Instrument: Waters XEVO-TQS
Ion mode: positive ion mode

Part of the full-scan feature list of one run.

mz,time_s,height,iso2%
751.402,538,3.5e7,-
712.486,540,3.1e7,-
535.949,540,3.0e7,-
832.754,543,2.9e7,-
536.013,546,2.9e7,-
832.242,547,2.9e7,-
409.013,548,3.6e7,-
730.152,551,4.5e7,-
485.764,552,3.5e7,-
831.602,552,3.2e7,-
737.321,557,3.6e7,-
737.385,557,3.2e7,-
832.498,560,3.5e7,-
832.946,560,3.0e7,-
831.538,560,3.0e7,-
359.594,562,3.8e7,-
832.882,571,3.3e7,-
694.564,572,3.1e7,-
757.419,573,3.2e7,-
326.433,575,3.0e7,-
327.330,576,3.3e7,-
832.818,576,3.2e7,-
409.205,577,3.5e7,-
305.628,577,3.5e7,-
760.171,577,3.4e7,-
487.621,578,3.5e7,-
737.321,578,3.3e7,-
485.764,579,3.4e7,-
832.434,580,3.1e7,-
712.486,585,3.2e7,-
737.385,587,3.2e7,-
736.488,588,3.2e7,-
832.562,589,3.0e7,-
